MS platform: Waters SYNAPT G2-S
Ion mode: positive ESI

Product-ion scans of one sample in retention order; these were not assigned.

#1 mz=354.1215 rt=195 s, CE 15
354.1214 (100), 315.1338 (3), 314.1281 (9), 231.0563 (16), 228.0578 (2), 204.0311 (2), 184.0361 (2), 150.9855 (2), 136.0539 (2), 135.0434 (2), 130.0651 (2), 122.0409 (2), 117.0693 (2), 114.0545 (2)

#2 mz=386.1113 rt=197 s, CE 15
386.1112 (100), 369.1497 (3), 357.1061 (3), 322.1167 (3), 287.1089 (2), 279.0152 (3), 246.0350 (2), 226.0987 (3), 217.2705 (3), 211.1304 (32), 209.1156 (4), 159.0793 (3), 140.0555 (3), 107.0873 (3)

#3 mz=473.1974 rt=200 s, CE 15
473.1989 (3), 301.1428 (11), 298.1707 (18), 297.1670 (100), 280.1576 (3), 279.1562 (19)

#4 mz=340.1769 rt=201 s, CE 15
292.0538 (100), 278.0544 (77), 272.1359 (89), 259.0231 (77), 234.0257 (70), 231.1260 (68), 215.8180 (77), 211.0959 (68), 189.8689 (66), 183.0086 (77), 147.0794 (68), 146.0932 (74), 119.0600 (74), 105.0460 (81)

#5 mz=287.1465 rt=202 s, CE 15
287.1443 (32), 270.0696 (21), 245.1085 (100), 227.8779 (22), 227.0692 (25), 215.1255 (63), 214.0511 (20), 205.0731 (23), 203.0609 (19), 202.0868 (22), 201.0991 (20), 162.0346 (28), 161.0491 (19), 134.0950 (33)

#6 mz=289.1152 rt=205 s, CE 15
271.0901 (20), 246.1102 (18), 217.1295 (18), 209.0433 (21), 209.0008 (17), 205.0767 (14), 203.0680 (100), 175.0780 (16), 160.0512 (24), 152.0612 (15), 132.0787 (20), 125.0390 (17), 115.0535 (30), 103.0536 (14)

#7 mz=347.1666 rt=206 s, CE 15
332.1036 (100), 287.0610 (5), 258.0730 (6), 257.0717 (7), 244.0624 (7), 243.0572 (5), 230.0513 (6), 229.0787 (5), 229.0409 (12), 217.0414 (50), 189.0464 (5), 187.0659 (8), 161.0522 (5), 124.0382 (5)

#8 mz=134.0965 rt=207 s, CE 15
105.6075 (100)

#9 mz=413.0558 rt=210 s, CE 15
334.1010 (16), 333.0957 (30), 332.0958 (63), 330.1027 (23), 290.0564 (52), 289.0553 (100), 246.0089 (14), 232.0587 (13), 231.0590 (11), 231.0516 (15), 210.0535 (27), 209.0466 (13), 155.0717 (13), 101.0429 (23)

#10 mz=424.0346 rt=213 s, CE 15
380.9935 (18), 346.0774 (20), 345.0815 (21), 344.0786 (50), 303.0370 (31), 301.0380 (100), 275.0429 (23), 273.0424 (44), 251.1232 (32), 249.1151 (16), 249.1086 (21), 244.0170 (29), 238.0751 (11), 209.0496 (16)

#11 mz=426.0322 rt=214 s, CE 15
313.0129 (11), 303.0350 (24), 256.8922 (11), 253.1393 (18), 252.1277 (12), 251.1251 (100), 249.1033 (15), 246.0133 (12), 238.0746 (10), 233.1523 (9), 209.0094 (10), 170.0621 (8), 147.0837 (11), 121.1049 (20)

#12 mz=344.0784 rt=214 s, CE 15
328.0829 (9), 301.0388 (25), 288.0620 (13), 287.0593 (51), 285.0418 (22), 275.0378 (13), 273.0450 (15), 273.0389 (10), 261.0425 (66), 260.0367 (58), 244.0147 (42), 210.0523 (12), 209.0472 (100), 153.0568 (9)

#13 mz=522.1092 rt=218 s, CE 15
522.1084 (29), 348.0919 (11), 346.0980 (26), 346.0764 (100), 345.0817 (24), 344.0748 (19), 303.0329 (95), 302.0399 (35), 301.0401 (22), 289.0563 (16), 275.0397 (64), 263.0450 (22), 262.0294 (10), 246.0141 (12)

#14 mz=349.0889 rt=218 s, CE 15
287.0853 (67), 279.1790 (61), 257.1354 (61), 245.0765 (64), 243.9081 (61), 229.0326 (100), 226.0908 (61), 221.0746 (74), 211.0646 (69), 204.8306 (77), 164.0495 (57), 159.0159 (69), 154.0504 (67), 133.1003 (92)

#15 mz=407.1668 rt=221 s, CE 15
394.9476 (36), 330.0962 (61), 301.0957 (20), 287.0575 (100), 269.0695 (15), 247.2458 (22), 235.0598 (15), 233.1152 (22), 232.0995 (20), 231.1008 (26), 217.0768 (18), 187.1175 (14), 133.1008 (20), 127.0411 (20)

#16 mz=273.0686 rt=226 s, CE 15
215.0249 (4), 213.9997 (4), 210.0178 (7), 191.9887 (5), 182.0864 (4), 153.0182 (100), 151.0420 (5), 150.9168 (12), 147.0438 (25), 132.9047 (10), 129.0692 (4), 128.0631 (8), 119.0501 (16), 110.9756 (4)

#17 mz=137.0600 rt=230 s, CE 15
106.0739 (100)

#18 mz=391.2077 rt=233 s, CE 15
391.2068 (34), 375.1568 (9), 374.1504 (100), 373.1945 (11), 363.1313 (7), 311.0197 (7), 269.0082 (7), 245.0729 (9), 230.0479 (7), 229.0435 (7), 210.0409 (13), 174.0586 (9), 149.0234 (9), 130.0864 (19)

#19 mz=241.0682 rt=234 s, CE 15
216.9793 (29), 200.1069 (30), 198.0661 (100), 173.0696 (31), 172.0864 (99), 172.0576 (32), 168.0847 (32), 152.9967 (69), 140.0503 (34), 130.0669 (27), 121.0978 (39), 120.0136 (29), 115.0523 (28), 110.1042 (32)

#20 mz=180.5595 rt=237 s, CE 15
171.1816 (46), 154.0691 (34), 151.0454 (49), 151.0397 (100), 149.0164 (27), 141.1669 (27), 141.0091 (29), 140.0523 (33), 132.9574 (39), 127.0397 (31), 119.0725 (42), 113.9645 (45), 113.0369 (46), 107.0476 (38)

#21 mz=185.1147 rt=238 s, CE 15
185.1173 (41), 163.0565 (87), 162.9524 (78), 162.0313 (33), 156.9726 (63), 156.0900 (70), 151.0429 (50), 142.9462 (52), 142.0748 (52), 128.0665 (37), 126.0897 (100), 115.0518 (59), 113.9645 (43)

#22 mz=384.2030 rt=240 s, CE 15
384.2042 (100), 369.2237 (5), 365.9514 (5), 365.1022 (4), 288.0578 (4), 256.9012 (5), 227.9917 (4), 227.2029 (6), 216.9824 (4), 202.0793 (5), 169.0981 (4), 164.9628 (5), 125.9772 (4), 121.1026 (4)

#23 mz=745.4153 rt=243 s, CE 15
745.4233 (61), 745.4064 (100), 715.2582 (18), 665.1843 (17), 645.9905 (41), 613.1699 (24), 587.2988 (17), 498.2913 (20), 491.0302 (19), 369.1453 (15), 365.1282 (17), 301.1167 (22), 293.1048 (17), 241.0180 (21)

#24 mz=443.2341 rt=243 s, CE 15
443.2383 (83), 429.0936 (69), 402.1989 (63), 373.0447 (59), 318.0639 (56), 231.0975 (86), 173.9707 (100), 170.9581 (66), 147.1147 (56), 131.0506 (70), 126.9717 (71), 126.9479 (53), 121.0858 (56), 120.9752 (56)

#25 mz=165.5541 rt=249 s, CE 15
154.0625 (23), 153.0567 (100), 152.0504 (59), 150.1001 (7), 139.0523 (12), 134.1309 (7), 127.0522 (7), 127.0428 (42), 126.0463 (75), 125.0351 (6), 114.0332 (13), 102.0491 (6), 102.0452 (10), 101.0370 (7)

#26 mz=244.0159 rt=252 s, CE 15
244.0144 (11), 229.0421 (14), 210.0476 (8), 209.0467 (100), 201.0846 (5), 181.0488 (11), 175.0429 (9), 173.0511 (7), 170.0584 (7), 153.0551 (32), 152.0485 (7), 146.0404 (7), 126.0454 (34), 125.0379 (9)

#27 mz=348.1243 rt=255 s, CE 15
330.1151 (21), 329.1120 (100), 288.0712 (21), 287.0647 (12), 259.0679 (11), 258.0699 (8), 230.0444 (4), 219.0471 (8), 219.0424 (4), 218.0445 (51), 217.0401 (57), 216.0326 (7), 190.0483 (6), 189.0454 (4)

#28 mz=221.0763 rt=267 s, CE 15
166.0761 (75), 163.0370 (59), 150.9144 (49), 141.0251 (100), 139.9546 (39), 135.0568 (39), 126.9707 (43), 125.0627 (57), 118.0650 (69), 118.0526 (51), 116.0582 (53), 111.9817 (86), 109.1023 (43), 106.0661 (47)

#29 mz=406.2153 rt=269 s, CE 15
406.2122 (100), 398.3192 (18), 386.4365 (22), 355.3843 (17), 342.0515 (27), 323.7563 (19), 321.6900 (16), 299.1647 (19), 289.0783 (18), 234.0573 (17), 233.1528 (35), 232.1004 (18), 201.8421 (17), 100.0502 (23)

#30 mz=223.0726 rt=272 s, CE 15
207.9888 (63), 190.9334 (56), 184.0189 (100), 166.0621 (90), 153.0726 (84), 143.0822 (95), 143.0196 (58), 141.9213 (77), 136.0853 (72), 135.1182 (56), 122.9526 (54), 119.0859 (64), 117.0684 (67), 105.0713 (69)

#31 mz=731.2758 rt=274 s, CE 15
731.2759 (79), 713.2574 (12), 561.1568 (10), 555.2427 (17), 386.1234 (15), 385.1135 (100), 369.1506 (9), 349.0998 (10), 341.1235 (11), 297.0996 (23), 283.1230 (11), 282.1100 (9), 227.0940 (13), 152.9856 (14)

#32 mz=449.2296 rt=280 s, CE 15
405.2820 (32), 340.7594 (32), 332.0333 (54), 297.0460 (56), 277.1784 (72), 277.1706 (35), 275.1592 (44), 275.1255 (74), 259.1320 (34), 227.1269 (100), 204.1035 (67), 201.0468 (60), 189.0531 (58), 107.0857 (36)

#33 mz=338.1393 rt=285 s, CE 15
321.9988 (67), 319.1013 (83), 296.1252 (67), 268.9371 (83), 251.3145 (69), 234.8499 (79), 222.0452 (77), 171.8569 (69), 150.0231 (85), 148.8976 (98), 147.9925 (100), 144.0245 (87), 130.0528 (88), 105.9952 (71)

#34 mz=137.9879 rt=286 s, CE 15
121.0093 (80), 111.0285 (100), 109.0993 (60)

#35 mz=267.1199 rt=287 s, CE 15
233.1305 (44), 226.0859 (100), 173.9953 (51), 171.9804 (46), 167.0347 (63), 166.9357 (44), 156.8925 (56), 148.9247 (72), 146.0385 (45), 144.0466 (75), 132.9028 (79), 131.9186 (49), 130.9117 (65), 117.0583 (65)

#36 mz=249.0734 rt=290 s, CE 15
244.2894 (12), 242.0392 (10), 203.0887 (12), 190.9347 (13), 172.0853 (17), 168.9170 (15), 167.9227 (18), 167.9155 (39), 151.9220 (14), 150.9158 (38), 149.9074 (93), 133.9120 (16), 132.9037 (100), 106.0414 (12)

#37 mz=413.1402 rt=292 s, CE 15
413.1423 (100), 374.1112 (76), 371.8459 (85), 350.9772 (61), 269.0354 (56), 254.0139 (63), 248.0897 (76), 239.0886 (61), 219.1187 (63), 210.9499 (66), 194.0931 (97), 177.1635 (64), 144.1069 (78), 138.0555 (56)

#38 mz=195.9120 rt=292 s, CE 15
179.0868 (41), 172.0448 (39), 167.8948 (30), 153.9146 (100), 143.0735 (54), 141.0711 (61), 140.8973 (43), 136.9300 (43), 122.9397 (43), 120.9523 (43), 112.9679 (63)

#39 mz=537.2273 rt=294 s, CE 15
529.1694 (7), 513.4434 (7), 508.9466 (5), 431.7291 (8), 362.2123 (8), 362.2020 (11), 362.1959 (6), 361.1970 (100), 360.1880 (5), 344.1911 (13), 344.1019 (8), 343.1852 (26), 253.0936 (5), 133.9594 (5)

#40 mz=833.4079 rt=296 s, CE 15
831.3713 (83), 831.1314 (40), 795.6310 (57), 787.7687 (44), 773.0276 (39), 716.3317 (43), 701.3256 (39), 688.1064 (72), 670.5593 (46), 473.0969 (35), 321.9753 (38), 230.1552 (39), 229.1523 (100), 167.0821 (33)

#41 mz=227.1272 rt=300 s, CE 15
198.0961 (60), 184.0715 (58), 183.9446 (58), 163.1124 (100), 154.0666 (51), 153.0211 (50), 150.9120 (52), 133.0717 (51), 132.0874 (62), 130.0801 (60), 128.0625 (78), 109.0285 (89), 107.0859 (53), 107.0295 (64)

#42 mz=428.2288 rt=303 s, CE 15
428.2287 (100), 355.9943 (3), 259.1259 (3), 255.1571 (7), 255.0971 (5), 254.0887 (3), 253.1389 (4), 244.8740 (3), 207.0447 (3), 206.0039 (3), 201.9824 (3), 196.0222 (3), 162.0673 (3), 130.0723 (3)

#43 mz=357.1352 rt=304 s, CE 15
342.1203 (50), 312.0706 (39), 274.1548 (54), 248.8256 (100), 244.0505 (64), 229.1429 (49), 227.1175 (65), 213.9016 (88), 201.0312 (52), 184.1109 (54), 182.1358 (44), 175.9924 (54), 163.0488 (42), 159.0885 (45)

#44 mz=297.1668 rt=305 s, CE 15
297.1682 (79), 273.0270 (100), 253.1926 (60), 251.2248 (50), 243.2753 (43), 222.8613 (44), 211.8734 (44), 195.0686 (56), 192.8893 (64), 184.8492 (47), 180.9745 (58), 169.0211 (42), 128.0607 (47), 107.0848 (43)

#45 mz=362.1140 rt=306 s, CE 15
344.1013 (100), 314.0948 (34), 314.0880 (17), 302.7853 (14), 286.0642 (14), 265.8380 (15), 258.0345 (18), 257.0533 (19), 244.9937 (23), 239.9935 (33), 233.0923 (16), 231.0550 (17), 225.0479 (15), 110.1059 (14)

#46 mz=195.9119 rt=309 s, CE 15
152.0608 (65), 150.1341 (35), 144.9422 (79), 138.0660 (44), 136.0520 (36), 136.0474 (91), 130.0105 (100), 129.9571 (84), 122.9421 (43), 118.9218 (35), 117.9592 (42), 113.9645 (37)

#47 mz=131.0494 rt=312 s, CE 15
124.9654 (100)

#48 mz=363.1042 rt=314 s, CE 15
346.1136 (89), 344.1057 (94), 322.8449 (70), 304.9018 (100), 281.7061 (74), 255.0460 (77), 226.9518 (81), 202.0903 (74), 201.1637 (92), 193.0999 (81), 184.0892 (81), 181.0506 (66), 161.0590 (72), 107.0866 (85)

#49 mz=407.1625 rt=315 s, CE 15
298.7942 (25), 281.9889 (23), 233.1146 (60), 233.0273 (100), 233.0175 (26), 231.1001 (43), 213.0853 (23), 199.0276 (41), 196.9765 (23), 177.0371 (22), 163.0382 (29), 133.0322 (23), 124.8989 (20), 108.0582 (20)

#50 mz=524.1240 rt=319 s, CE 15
479.1182 (11), 349.0938 (14), 348.0920 (100), 347.1060 (6), 347.0964 (7), 346.0969 (15), 315.0699 (12), 303.0917 (18), 289.0544 (23), 289.0446 (7), 263.0411 (6), 262.0458 (6), 261.0392 (7), 209.0489 (5)

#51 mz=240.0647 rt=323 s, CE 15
236.8642 (72), 211.0717 (46), 173.9608 (36), 154.0761 (100), 153.0219 (50), 150.9870 (46), 150.9674 (39), 149.9072 (42), 149.0594 (29), 133.9092 (31), 133.0450 (28), 128.0615 (32), 123.0440 (49), 121.0755 (36)

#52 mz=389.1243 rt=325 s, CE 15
373.1156 (3), 372.1183 (8), 371.1133 (38), 329.1108 (8), 328.1091 (37), 259.0754 (3), 258.0755 (15), 257.0723 (100), 229.0734 (4), 217.0414 (6), 189.0806 (6)

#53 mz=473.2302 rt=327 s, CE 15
333.9306 (3), 299.1704 (4), 299.1364 (4), 298.1695 (9), 297.1666 (100), 279.1459 (4), 279.1379 (3), 279.1257 (3), 261.1356 (5), 236.9519 (7)

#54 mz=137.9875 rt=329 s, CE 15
114.0461 (100)

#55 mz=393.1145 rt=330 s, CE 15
355.7803 (44), 337.9388 (46), 308.2695 (47), 286.1249 (42), 266.1029 (76), 233.0967 (42), 228.8636 (41), 219.0905 (45), 217.1561 (51), 217.0836 (100), 208.0444 (74), 197.1418 (45), 172.8111 (42), 135.1190 (40)

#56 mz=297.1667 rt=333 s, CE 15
297.1695 (100), 297.1633 (68), 255.1691 (50), 251.1813 (54), 238.0651 (55), 227.1435 (46), 221.8707 (53), 210.8643 (46), 173.9477 (67), 140.9155 (65), 130.0477 (78), 120.1520 (46), 113.0400 (51), 111.0459 (68)

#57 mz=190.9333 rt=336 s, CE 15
189.0686 (44), 188.8643 (46), 166.1338 (77), 159.0490 (34), 152.9009 (100), 151.0540 (65), 145.0659 (44), 144.0945 (37), 137.0963 (58), 135.1207 (65), 133.0623 (47), 128.0619 (44), 107.0467 (40), 105.0647 (74)

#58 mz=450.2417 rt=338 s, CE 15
450.2411 (100), 413.7595 (3), 277.1613 (3), 277.1431 (7), 276.1584 (14), 259.1003 (3), 245.2491 (3), 203.0702 (5), 170.8586 (6), 154.1247 (3), 138.0911 (5), 123.0453 (6), 120.0514 (3), 114.0676 (3)

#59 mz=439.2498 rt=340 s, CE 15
369.0926 (69), 368.9896 (80), 346.8930 (62), 345.7925 (66), 317.9766 (67), 265.1412 (62), 248.0712 (85), 208.0658 (87), 204.0813 (93), 173.0990 (75), 172.8618 (64), 151.9907 (67), 145.0997 (79), 138.0701 (100)

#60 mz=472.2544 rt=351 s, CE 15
472.2542 (100), 415.1476 (4), 378.3493 (4), 377.4329 (4), 339.0746 (4), 319.8883 (4), 299.1664 (4), 299.0912 (4), 297.1913 (5), 297.1656 (42), 295.1886 (7), 279.1261 (4), 279.1022 (5), 109.1037 (4)

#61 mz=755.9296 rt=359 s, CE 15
755.9296 (30), 742.2732 (26), 738.4131 (24), 730.3883 (31), 693.8904 (39), 640.7184 (30), 578.6313 (23), 513.2986 (44), 475.5637 (37), 252.1025 (28), 229.1549 (100), 227.1169 (24), 183.1492 (26), 159.1150 (31)

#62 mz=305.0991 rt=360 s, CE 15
284.2024 (43), 245.9678 (37), 209.8715 (81), 203.1428 (41), 198.0961 (41), 187.0755 (36), 185.0657 (86), 164.0398 (35), 157.9811 (50), 147.0807 (55), 131.0834 (100), 128.0639 (60), 119.0871 (59), 105.0692 (46)

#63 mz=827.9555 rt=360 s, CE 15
788.4284 (27), 788.2283 (100), 788.0409 (34), 788.0276 (61), 788.0180 (25), 787.6351 (29), 784.2860 (27), 780.8190 (26), 652.1990 (20), 568.2695 (19), 520.8046 (21), 506.0544 (19), 468.2635 (21), 299.1383 (22)

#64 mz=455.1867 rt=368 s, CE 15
455.1902 (6), 281.1668 (6), 280.1602 (11), 279.1937 (12), 279.1868 (3), 279.1564 (100), 257.0763 (3)

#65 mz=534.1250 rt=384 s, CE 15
361.2313 (22), 360.2150 (56), 359.0939 (27), 358.2608 (69), 358.0943 (100), 314.1049 (35), 314.1001 (21), 300.0756 (22), 273.1001 (20), 273.0591 (27), 272.0692 (19), 271.0645 (89), 179.0824 (18), 175.0782 (29)

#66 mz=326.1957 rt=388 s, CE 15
326.1971 (12), 286.1075 (5), 267.1214 (8), 193.0531 (8), 184.1096 (6), 184.1037 (6), 183.1008 (86), 166.0934 (13), 165.0918 (100), 164.1092 (6), 150.1293 (5), 147.0821 (6), 132.0870 (5), 109.0265 (4)

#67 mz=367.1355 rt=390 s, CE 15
328.1065 (55), 307.1556 (66), 304.1851 (79), 217.1011 (54), 211.1515 (76), 204.0744 (64), 199.0230 (100), 169.1017 (49), 159.1163 (76), 131.0856 (72), 126.9701 (56), 117.0720 (84), 109.1035 (87), 107.0858 (52)

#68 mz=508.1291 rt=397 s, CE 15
357.2533 (11), 335.2175 (33), 334.2103 (10), 333.2415 (12), 333.2034 (68), 333.1004 (16), 332.0966 (100), 331.1021 (26), 330.0944 (14), 315.1935 (16), 299.0756 (11), 272.0684 (12), 247.0466 (19), 243.8621 (13)

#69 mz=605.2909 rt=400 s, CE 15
605.2919 (31), 489.0857 (4), 431.2751 (10), 431.2668 (4), 430.2642 (29), 429.2596 (100)

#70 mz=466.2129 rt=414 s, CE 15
314.0081 (20), 303.1299 (30), 293.2299 (25), 293.2153 (46), 293.2092 (85), 293.1732 (30), 291.1885 (23), 291.1549 (22), 289.1761 (24), 286.9434 (21), 252.1381 (100), 207.9734 (21), 193.0380 (23), 150.9140 (24)

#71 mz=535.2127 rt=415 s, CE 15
360.2574 (24), 359.2552 (100)

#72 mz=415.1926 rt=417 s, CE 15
415.1925 (29), 409.7644 (3), 405.2496 (4), 377.1512 (3), 240.1657 (16), 239.1617 (100), 239.1027 (5), 147.9283 (3), 145.1029 (7), 105.0695 (6)

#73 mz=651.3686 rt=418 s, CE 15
651.3669 (24), 477.3409 (5), 476.3422 (44), 475.3389 (100), 474.3269 (4), 473.3245 (3), 434.7159 (4), 113.0808 (10)

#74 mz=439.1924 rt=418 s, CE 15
312.1109 (4), 267.1907 (7), 266.1802 (11), 265.1776 (100), 264.1651 (5), 253.1422 (10), 252.1393 (68), 234.1282 (5), 224.1061 (5), 221.0492 (4), 199.0228 (6), 196.1126 (52), 171.9746 (5), 167.0860 (4)

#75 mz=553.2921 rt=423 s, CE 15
553.2975 (30), 528.0002 (28), 513.1854 (33), 512.2288 (58), 511.2421 (44), 511.2249 (100), 380.2838 (38), 380.0277 (32), 379.3037 (54), 377.2320 (31), 377.2222 (41), 376.2467 (62), 375.2148 (28), 292.1260 (28)

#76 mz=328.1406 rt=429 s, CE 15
298.1323 (60), 268.1223 (44), 259.1137 (36), 257.1184 (52), 245.1185 (25), 238.1089 (100), 229.1031 (34), 227.1094 (26), 219.0893 (23), 209.1036 (30), 208.0990 (67), 203.1076 (33), 201.0907 (76), 186.0715 (30)

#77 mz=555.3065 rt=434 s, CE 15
555.3063 (100), 517.2103 (8), 487.1840 (17), 487.1773 (7), 435.3227 (7), 405.3174 (6), 380.2849 (8), 346.1914 (7), 227.9733 (7), 201.0611 (9), 135.1807 (9), 117.9537 (7), 115.9066 (7), 107.0498 (6)

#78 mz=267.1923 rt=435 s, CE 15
242.1035 (63), 240.2324 (59), 231.0326 (55), 230.1267 (48), 219.0311 (78), 208.0639 (76), 201.0672 (48), 170.0693 (48), 167.1111 (96), 155.0854 (52), 153.0577 (100), 143.0818 (53), 132.9033 (50), 117.0691 (78)

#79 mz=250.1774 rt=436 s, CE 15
233.2390 (81), 190.0097 (40), 189.0110 (81), 167.9177 (69), 153.0268 (49), 150.9119 (50), 149.9112 (49), 149.9065 (34), 149.9016 (54), 132.9056 (44), 126.0462 (100), 125.0906 (39), 119.0876 (43), 111.9885 (35)

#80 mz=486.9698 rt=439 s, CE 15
470.3015 (23), 469.2892 (22), 372.7189 (22), 365.1439 (47), 313.9475 (20), 313.2131 (46), 311.1974 (56), 311.1087 (50), 294.8463 (22), 290.8229 (25), 277.0814 (25), 185.0815 (35), 163.1178 (31), 124.0203 (100)

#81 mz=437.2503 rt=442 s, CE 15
437.2537 (100), 422.1806 (34), 367.2673 (53), 358.1706 (53), 319.0327 (34), 262.1018 (35), 245.2332 (36), 243.2152 (57), 223.0866 (53), 217.0283 (86), 211.0921 (35), 165.0536 (47), 107.0498 (40), 104.9953 (34)

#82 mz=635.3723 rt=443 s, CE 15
635.3757 (47), 618.1404 (4), 608.1147 (6), 560.2100 (4), 505.2600 (4), 504.0947 (4), 460.3470 (37), 459.3419 (100), 458.3345 (6), 369.0935 (4), 365.2812 (4), 218.0395 (5), 201.0973 (4), 162.9997 (5)

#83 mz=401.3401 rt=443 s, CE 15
386.0962 (100), 373.0973 (32), 356.1069 (55), 342.3427 (39), 289.1476 (32), 237.1225 (47), 235.1170 (34), 217.8109 (34), 199.0632 (42), 189.1233 (38), 183.1179 (30), 161.1352 (65), 159.1143 (51), 145.1011 (34)

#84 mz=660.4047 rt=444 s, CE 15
601.2323 (45), 568.9074 (77), 549.2997 (59), 541.3525 (55), 520.7482 (100), 477.2233 (45), 466.2254 (45), 431.2868 (77), 421.1127 (47), 358.1194 (48), 335.8412 (47), 308.8644 (42), 306.9056 (42), 192.9936 (42)

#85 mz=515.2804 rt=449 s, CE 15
515.2776 (16), 453.2853 (3), 434.7070 (5), 405.0471 (3), 340.2518 (32), 339.6534 (3), 339.2844 (4), 339.2502 (100), 321.2303 (3)

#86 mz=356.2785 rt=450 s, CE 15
356.2777 (67), 339.1922 (65), 325.1908 (60), 297.2079 (67), 266.0706 (73), 244.8303 (77), 243.9925 (58), 227.1856 (58), 201.1695 (75), 163.8417 (69), 159.1176 (65), 149.0675 (58), 147.0556 (81), 141.0685 (100)

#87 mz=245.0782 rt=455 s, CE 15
228.1850 (59), 207.1141 (52), 204.1189 (50), 204.0724 (48), 189.0776 (59), 183.0657 (100), 173.0943 (75), 155.0856 (45), 147.9143 (61), 121.0762 (80), 119.0859 (70), 118.0805 (52), 107.0770 (50), 105.0714 (66)

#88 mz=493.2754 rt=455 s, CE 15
493.2809 (100), 493.2690 (54), 476.2612 (21), 475.2720 (46), 475.2591 (90), 435.2808 (22), 435.2645 (16), 391.1469 (17), 359.1517 (12), 320.2603 (24), 317.2042 (63), 293.1678 (10), 175.1151 (10), 107.0832 (18)

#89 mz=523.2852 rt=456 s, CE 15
523.2814 (100), 510.2415 (51), 465.2802 (48), 438.1714 (50), 363.7807 (50), 351.2495 (84), 351.2112 (53), 293.0753 (86), 163.1501 (68), 160.9814 (45), 149.0412 (48), 147.9983 (53), 147.1130 (47), 109.1023 (59)

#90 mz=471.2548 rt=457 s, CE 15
457.8353 (30), 400.4595 (20), 399.0887 (29), 396.8008 (19), 389.9491 (21), 368.3259 (22), 344.1735 (38), 339.7162 (22), 295.2326 (25), 295.2263 (100), 295.2148 (23), 285.3481 (30), 219.0088 (20), 129.0702 (25)

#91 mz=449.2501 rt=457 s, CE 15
449.2542 (42), 449.2438 (100), 431.2402 (84), 426.7906 (19), 393.0864 (32), 371.6972 (13), 348.1415 (15), 347.1487 (28), 347.1353 (10), 337.0229 (10), 303.7963 (10), 275.2000 (13), 189.0928 (10), 159.0793 (11)
